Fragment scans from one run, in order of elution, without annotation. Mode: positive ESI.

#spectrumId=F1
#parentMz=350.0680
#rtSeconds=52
Peak m/z, Height
203.0200, 100
157.0245, 69
139.0013, 59
143.0087, 53
166.0017, 50
153.0110, 38
156.9966, 36
111.0030, 36
144.0066, 32
240.0376, 32
180.0166, 30
217.0353, 30
134.0043, 28
148.0192, 27
251.0439, 27
205.0358, 26
191.0205, 26
171.0095, 25
157.0481, 24
120.0047, 24
158.9947, 24
189.0029, 23
233.0335, 22
215.0218, 22
177.0055, 21
129.0171, 21
173.0085, 20
205.0131, 19

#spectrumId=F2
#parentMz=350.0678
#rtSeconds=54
Peak m/z, Height
203.0194, 100
157.0238, 68
166.0010, 64
139.0019, 61
156.9971, 54
153.0115, 52
143.0084, 44
240.0389, 43
180.0152, 37
111.0019, 37
233.0317, 37
191.0207, 35
144.0077, 34
120.0057, 33
134.0040, 32
217.0358, 32
158.9937, 32
194.0156, 30
215.0235, 28
148.0200, 27
189.0041, 26
251.0442, 25
171.0107, 24
205.0364, 22
129.0170, 21
167.9988, 21
167.0258, 21
157.0492, 21

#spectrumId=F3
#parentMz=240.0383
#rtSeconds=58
Peak m/z, Height
139.0012, 100
111.0059, 51
129.0166, 25
157.0489, 14
157.0108, 11
140.0042, 8
133.0475, 8
68.9960, 7
115.0374, 7
120.0056, 6
185.0423, 4
115.0033, 4
101.0228, 3
140.9855, 3
158.9940, 3
87.0084, 3
141.0060, 3
101.9964, 3
98.0107, 2
143.0320, 2

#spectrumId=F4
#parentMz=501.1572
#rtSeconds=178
Peak m/z, Height
501.1570, 100
339.1048, 48
441.1276, 6
321.0908, 4
341.1259, 4
340.1091, 4
340.0840, 3
301.0763, 3

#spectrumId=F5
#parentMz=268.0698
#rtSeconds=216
Peak m/z, Height
157.0485, 100
115.0379, 32
133.0492, 27
139.0012, 26
129.0163, 21
111.0053, 14
158.0522, 10
120.0069, 9
134.0036, 7
157.0233, 7
105.0201, 6
143.0072, 6
158.9961, 4
140.0034, 4
187.0298, 4
253.0276, 3
157.0030, 3
186.9877, 3
101.9954, 3
124.9970, 3
115.0028, 3
233.0316, 3
140.9850, 3
167.0339, 2
121.0119, 2
131.0168, 2
170.9592, 2
68.9954, 2

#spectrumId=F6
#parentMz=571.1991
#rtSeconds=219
Peak m/z, Height
409.1461, 100
571.1990, 95
391.1350, 53
410.1502, 23
392.1387, 11
203.0518, 7
303.1187, 4
229.0809, 4
409.0930, 4
411.1527, 3
393.1440, 3
365.1084, 3
133.0627, 3
185.0431, 2

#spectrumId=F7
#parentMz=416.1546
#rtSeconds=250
Peak m/z, Height
133.0639, 100
161.0585, 62
105.0681, 31
134.0669, 10
189.0912, 9
162.0610, 7
207.1008, 6
117.0692, 5
247.0935, 5

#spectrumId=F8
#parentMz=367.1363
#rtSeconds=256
Peak m/z, Height
367.1360, 100
203.0530, 12
365.1034, 7
161.0132, 7

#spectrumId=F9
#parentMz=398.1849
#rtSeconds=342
Peak m/z, Height
163.0580, 100
191.0367, 75
172.0636, 75
209.0470, 58
135.0789, 50
208.0727, 45
154.0535, 43
117.0685, 42
194.0580, 31
244.0839, 26
199.0695, 22
173.0265, 22
230.0698, 20
185.0536, 16
114.0327, 14
235.0792, 11
115.0520, 10
190.0648, 10
149.0958, 9
210.0518, 9
253.0375, 9
258.1003, 8
136.0849, 8
216.0543, 8
121.0657, 7
241.0360, 7
105.0682, 7
123.0361, 7

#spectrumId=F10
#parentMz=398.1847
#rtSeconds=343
Peak m/z, Height
163.0586, 100
209.0469, 98
172.0627, 95
191.0378, 83
135.0784, 68
154.0529, 63
208.0742, 54
117.0680, 48
173.0265, 32
274.1440, 28
114.0319, 22
230.0685, 20
194.0593, 20
244.0847, 17
185.0540, 16
199.0695, 13
210.0511, 11
121.0623, 11
115.0518, 10
235.0818, 10
241.0403, 10
253.0460, 8
136.0810, 8
235.0275, 8
205.0224, 7
123.0402, 7
161.0575, 7
176.0472, 7

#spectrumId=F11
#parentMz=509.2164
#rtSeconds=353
Peak m/z, Height
275.1242, 100
257.0774, 46
276.1277, 21
258.0829, 8
229.0822, 5

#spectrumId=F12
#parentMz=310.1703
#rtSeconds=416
Peak m/z, Height
185.1532, 100
127.1106, 23
186.1562, 11
109.0937, 4
125.0174, 4

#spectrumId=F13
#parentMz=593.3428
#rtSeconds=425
Peak m/z, Height
329.1722, 100
287.1614, 66
330.1751, 17
288.1626, 12
331.1830, 3
283.1306, 2

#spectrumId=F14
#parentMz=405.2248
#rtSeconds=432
Peak m/z, Height
405.2251, 100
277.1771, 72
359.1819, 17
278.1804, 13
317.1703, 10
275.1617, 9
152.0228, 6
360.1855, 5
153.0541, 5

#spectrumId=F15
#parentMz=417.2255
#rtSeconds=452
Peak m/z, Height
417.2245, 100
287.1611, 19
288.1637, 4
153.0524, 3
371.1834, 3
219.1360, 2
415.3114, 1
236.9920, 1
135.1155, 1

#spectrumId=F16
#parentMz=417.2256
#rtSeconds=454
Peak m/z, Height
417.2245, 100
287.1604, 13
291.1912, 6
153.0522, 4
288.1619, 4
371.1856, 2
325.1395, 2
373.1951, 2
219.1353, 2
372.1841, 1

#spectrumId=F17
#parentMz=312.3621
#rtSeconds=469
Peak m/z, Height
312.3622, 100
172.2040, 15
173.2096, 2
172.1736, 1
170.1927, 1

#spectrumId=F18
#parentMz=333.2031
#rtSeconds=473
Peak m/z, Height
333.2033, 100
240.2673, 26
91.0541, 9
241.2730, 5

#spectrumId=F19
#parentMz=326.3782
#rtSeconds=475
Peak m/z, Height
326.3779, 100
186.2206, 20
187.2241, 3
184.2043, 2

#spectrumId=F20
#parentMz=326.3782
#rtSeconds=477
Peak m/z, Height
326.3781, 100
186.2207, 24
187.2239, 3
184.2050, 2

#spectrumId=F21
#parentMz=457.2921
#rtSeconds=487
Peak m/z, Height
457.2919, 100
321.1664, 11
322.1671, 2
385.2749, 2
165.0882, 1
179.0684, 1
337.1978, 1

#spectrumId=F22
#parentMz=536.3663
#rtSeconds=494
Peak m/z, Height
364.2368, 100
201.1479, 71
237.1003, 57
275.1165, 54
401.2221, 53
364.7386, 53
419.2300, 32
363.1713, 32
301.1850, 32
293.1273, 31
219.0901, 29
363.2042, 28
127.1108, 26
201.0801, 22
527.3258, 20
383.2106, 18
238.1312, 17
327.2517, 16
257.1069, 16
402.2252, 12
183.0678, 12
301.6858, 11
365.2412, 11
307.1083, 11
202.1508, 10
345.1931, 9
497.2841, 9
420.2353, 8

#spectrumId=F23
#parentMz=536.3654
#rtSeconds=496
Peak m/z, Height
364.2377, 100
201.1469, 83
237.0989, 66
401.2214, 58
275.1153, 51
364.7380, 45
419.2337, 40
293.1253, 28
127.1092, 27
363.1765, 27
363.2048, 27
307.1104, 22
301.1842, 22
219.0889, 22
201.0795, 21
238.1310, 21
402.2254, 20
497.2794, 16
327.2557, 16
301.6877, 15
257.1058, 14
109.0995, 13
527.3231, 12
383.2094, 12
195.0903, 10
183.0665, 10
238.1047, 9
364.1834, 9

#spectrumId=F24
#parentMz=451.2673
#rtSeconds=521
Peak m/z, Height
327.2523, 100
127.1105, 70
349.2354, 55
451.2660, 48
328.2561, 21
125.0191, 19
285.1685, 19
307.1514, 17
350.2381, 14
109.1000, 12
128.1139, 7
286.1739, 5
308.1533, 3
327.1990, 3
110.1027, 3
329.2670, 2
351.2401, 2

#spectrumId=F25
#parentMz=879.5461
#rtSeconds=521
Peak m/z, Height
451.2674, 100
452.2705, 26
349.2346, 18
327.2527, 11
125.0198, 5
283.0188, 4
453.2737, 4
350.2377, 4
307.1518, 3
328.2571, 2
599.5035, 2

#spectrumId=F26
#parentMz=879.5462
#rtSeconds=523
Peak m/z, Height
451.2671, 100
452.2697, 26
349.2352, 23
283.0183, 17
327.2528, 12
599.5048, 7
125.0192, 5
453.2722, 5
577.5206, 4
307.1516, 4
600.5071, 3
350.2364, 3
449.2505, 3
575.5053, 2
328.2549, 2

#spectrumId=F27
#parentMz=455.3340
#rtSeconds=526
Peak m/z, Height
455.3341, 100
321.1653, 13
213.1819, 6

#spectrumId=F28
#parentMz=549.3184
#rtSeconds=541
Peak m/z, Height
243.1349, 100
206.0904, 64
549.3207, 55
217.0831, 37
244.1395, 29
286.1552, 25
213.1248, 17
218.0892, 10
207.0935, 10
287.1584, 6
285.1516, 6
175.0730, 5
320.1182, 4
163.0693, 4
175.1526, 4
95.0840, 4
203.0674, 4
245.1389, 4
319.1082, 4

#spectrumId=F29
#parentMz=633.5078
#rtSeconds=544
Peak m/z, Height
633.5076, 100
439.3797, 19
461.3618, 10
411.3450, 8
383.3150, 7
155.1434, 7
468.4141, 6
440.3834, 5
377.2669, 5
412.3474, 5
405.3037, 5
447.2881, 4
355.2807, 4
467.4141, 4
495.4381, 4

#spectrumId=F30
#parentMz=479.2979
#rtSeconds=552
Peak m/z, Height
355.2841, 100
377.2654, 58
479.2989, 55
155.1426, 34
356.2872, 27
127.1098, 25
125.0196, 17
378.2711, 17
335.1840, 9
307.1518, 8
285.1678, 8
313.2068, 7
95.0837, 6
357.2902, 5
156.1466, 3
128.1112, 3

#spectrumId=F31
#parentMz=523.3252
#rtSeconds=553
Peak m/z, Height
523.3237, 100
463.3032, 71
464.3076, 25
365.2668, 14
381.3017, 12
403.2805, 8
181.0458, 5
159.0649, 4
465.3123, 4
382.3037, 4
265.2538, 4
366.2750, 3
404.2902, 2
383.3071, 2
160.0658, 1

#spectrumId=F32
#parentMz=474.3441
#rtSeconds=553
Peak m/z, Height
355.2836, 100
127.1105, 38
313.2006, 33
155.1419, 27
285.1716, 23
356.2860, 20
377.2694, 13
229.1782, 10
156.1443, 7
314.2043, 7
109.1015, 6
286.1734, 6
201.1471, 5
85.0998, 5
243.1590, 4
137.1306, 4
335.1889, 4
95.0857, 4
271.1898, 3
128.1101, 3
125.0179, 3

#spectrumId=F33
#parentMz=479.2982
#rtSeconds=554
Peak m/z, Height
355.2840, 100
377.2666, 59
479.2987, 55
127.1104, 39
155.1427, 31
356.2863, 24
125.0204, 17
313.2010, 12
378.2676, 12
285.1695, 11
307.1507, 11
95.0838, 11
335.1793, 10
357.2941, 6
109.0991, 5
137.1302, 5
156.1454, 5
85.0996, 4
128.1151, 4
243.1582, 3
271.1891, 3
336.1816, 3
308.1530, 2
126.0237, 2
314.2033, 2

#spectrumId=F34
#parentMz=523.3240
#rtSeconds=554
Peak m/z, Height
523.3250, 100
463.3026, 87
464.3052, 23
403.2823, 18
365.2655, 15
381.2990, 13
404.2867, 6
465.3062, 6
181.0460, 6
159.0650, 5
382.2989, 5
366.2738, 4
305.2468, 3
265.2549, 2
383.3101, 2

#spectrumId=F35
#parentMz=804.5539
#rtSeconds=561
Peak m/z, Height
804.5531, 100
146.9804, 79
621.4867, 72
745.4799, 58
184.0728, 54
746.4824, 27
622.4887, 26
599.5060, 26
600.5054, 10
623.4904, 8
747.4831, 7
802.5981, 6
465.2421, 5
185.0757, 4
263.2393, 4
86.0951, 4
164.9912, 3
575.5027, 3
524.3123, 2
502.3306, 2
748.4808, 2
147.9819, 2
802.5267, 2
601.5096, 2

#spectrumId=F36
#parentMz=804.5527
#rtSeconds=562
Peak m/z, Height
804.5523, 100
146.9805, 83
621.4858, 74
745.4790, 60
622.4883, 31
746.4805, 29
599.5046, 27
184.0720, 21
600.5092, 11
747.4838, 8
465.2361, 7
623.4935, 7
86.0958, 5
263.2356, 4
164.9897, 4
601.5083, 3
802.5861, 2
502.3300, 2
524.3130, 2
147.9827, 2

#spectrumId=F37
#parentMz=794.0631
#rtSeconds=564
Peak m/z, Height
184.0720, 100
621.4830, 14
185.0762, 11
782.5775, 11
146.9809, 10
745.4797, 9
783.5688, 6
599.5032, 5
622.4855, 5
186.0770, 5
790.6171, 4
746.4827, 4
124.9982, 4
465.2311, 2
747.4946, 2

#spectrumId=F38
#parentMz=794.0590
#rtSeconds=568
Peak m/z, Height
184.0724, 100
146.9814, 13
185.0753, 10
745.4755, 10
782.5726, 10
621.4849, 10
783.5765, 5
746.4754, 4
599.5043, 4
622.4887, 4
124.9992, 3
791.6266, 2
784.5753, 2
86.0937, 2
790.6232, 2
186.0758, 2

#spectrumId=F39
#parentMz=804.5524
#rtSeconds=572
Peak m/z, Height
146.9804, 100
804.5525, 100
621.4862, 83
745.4783, 70
622.4891, 34
746.4822, 32
599.5055, 30
600.5076, 13
465.2383, 9
86.0955, 9
623.4911, 8
184.0720, 7
747.4869, 7
263.2362, 5
164.9913, 4
601.5146, 3
502.3310, 3

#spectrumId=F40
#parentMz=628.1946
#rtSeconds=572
Peak m/z, Height
355.0685, 100
223.0620, 68
299.0607, 55
356.0699, 44
285.0081, 43
359.0266, 29
357.0663, 28
371.1013, 28
225.0435, 24
467.4095, 13
281.0487, 13
300.0622, 12
301.0596, 12
286.0079, 12
439.3787, 11
355.2859, 11
383.3165, 11
267.0004, 11
372.1012, 11
429.0888, 11
224.0622, 11
297.0818, 10
73.0460, 10
360.0271, 9
373.0836, 8
358.0715, 7
341.0170, 7
411.3445, 6

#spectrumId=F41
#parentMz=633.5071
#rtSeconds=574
Peak m/z, Height
633.5061, 100
383.3179, 8
439.3757, 7
355.2869, 7
411.3420, 5
467.4131, 5
461.3569, 5
155.1416, 5
495.4435, 4
385.3174, 3
440.3906, 3
405.2955, 3
468.4107, 3
462.3709, 3
412.3451, 2
183.1726, 2

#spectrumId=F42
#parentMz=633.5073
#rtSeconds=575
Peak m/z, Height
633.5083, 100
383.3159, 14
439.3796, 9
467.4079, 8
355.2794, 7
377.2654, 7
411.3481, 7
405.2964, 6
440.3834, 5
384.3229, 5
495.4395, 5
461.3642, 4
155.1418, 4
412.3487, 3
433.3379, 3
468.4107, 3
489.3914, 3

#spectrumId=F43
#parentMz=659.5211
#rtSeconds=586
Peak m/z, Height
659.5212, 100
355.2812, 14
493.4284, 8
465.3945, 5
155.1417, 4
487.3800, 4
377.2696, 4
521.4547, 4
657.4438, 4
356.2843, 4
515.4102, 3
383.3118, 3

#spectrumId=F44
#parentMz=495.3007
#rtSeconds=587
Peak m/z, Height
495.2999, 100
495.4437, 11

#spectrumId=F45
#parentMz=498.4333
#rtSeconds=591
Peak m/z, Height
498.4303, 100
232.1324, 18
495.4463, 6

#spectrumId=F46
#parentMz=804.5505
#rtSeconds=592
Peak m/z, Height
804.5519, 100
146.9807, 76
621.4865, 68
745.4789, 56
746.4818, 34
184.0719, 33
622.4886, 25
633.5067, 24
599.5036, 21
600.5114, 12
195.0882, 11
634.5107, 10
747.4824, 10
623.4975, 7
465.2391, 7
86.0960, 6
164.9904, 5
147.9856, 4
263.2362, 4
185.0736, 4
601.5032, 3
669.5385, 3
524.3102, 3
635.5068, 2
204.0421, 2

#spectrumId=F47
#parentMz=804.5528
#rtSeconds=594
Peak m/z, Height
804.5520, 100
146.9797, 87
621.4851, 77
745.4785, 59
184.0725, 53
746.4781, 39
622.4882, 34
633.5088, 30
599.4998, 30
195.0881, 16
600.5056, 11
747.4897, 10
634.5114, 8
623.4920, 7
164.9892, 6
86.0948, 6
263.2346, 5
635.5135, 4
465.2324, 4
669.5439, 4
466.2424, 4
622.4221, 4
196.0885, 4
123.1143, 3
601.5225, 3
147.9851, 3
463.2195, 3
503.3341, 3

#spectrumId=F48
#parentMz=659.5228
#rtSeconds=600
Peak m/z, Height
659.5230, 100
355.2873, 11
377.2616, 7
521.4545, 6
465.3898, 5
543.4356, 4
356.2809, 4
437.3624, 3
487.3825, 3
493.4232, 3
412.3487, 3
409.3307, 2
378.2687, 2
459.3441, 2
431.3094, 2
515.4107, 2
657.4288, 2
127.1159, 2
383.3202, 2
257.2248, 2

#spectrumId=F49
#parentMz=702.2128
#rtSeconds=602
Peak m/z, Height
355.0696, 100
299.0619, 56
223.0621, 45
359.0286, 41
356.0716, 39
371.1003, 33
285.0087, 28
429.0891, 26
357.0676, 23
225.0434, 18
281.0493, 16
360.0275, 14
300.0628, 14
372.1002, 13
341.0161, 9
297.0820, 9
167.0536, 9
301.0581, 9
149.0429, 9
266.9961, 9
224.0618, 9
361.0287, 8
563.5041, 8
445.1204, 8
373.0884, 7
286.0081, 7
430.0913, 7
431.0854, 6

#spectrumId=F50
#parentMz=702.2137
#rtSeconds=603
Peak m/z, Height
355.0698, 100
299.0608, 52
223.0625, 47
359.0273, 40
356.0699, 30
285.0082, 30
371.1018, 25
429.0886, 20
225.0433, 19
357.0699, 18
341.0173, 16
300.0638, 14
430.0899, 14
563.5070, 13
281.0505, 13
167.0555, 11
149.0456, 11
286.0087, 10
360.0298, 10
633.5065, 10
266.9961, 10
297.0833, 9
224.0638, 8
207.0323, 8
372.1008, 7
361.0265, 7
445.1212, 7
301.0601, 7

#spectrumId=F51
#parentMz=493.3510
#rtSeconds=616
Peak m/z, Height
493.3497, 100
327.2534, 98
127.1096, 35
349.2331, 28
328.2585, 20
109.1011, 11
350.2373, 8
128.1167, 4
95.0822, 3
329.2596, 3

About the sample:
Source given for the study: food metagenome
Instrument: maXis
Study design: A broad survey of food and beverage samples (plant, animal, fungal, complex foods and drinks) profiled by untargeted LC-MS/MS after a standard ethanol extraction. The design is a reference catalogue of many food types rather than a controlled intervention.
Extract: ethanol-water (19:1)
Food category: food_source_plant
Setting: solid material, frozen
Method: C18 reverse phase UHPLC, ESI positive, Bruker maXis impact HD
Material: Hard_candy
Data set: GFOP - Food - Beverage - Data set 1
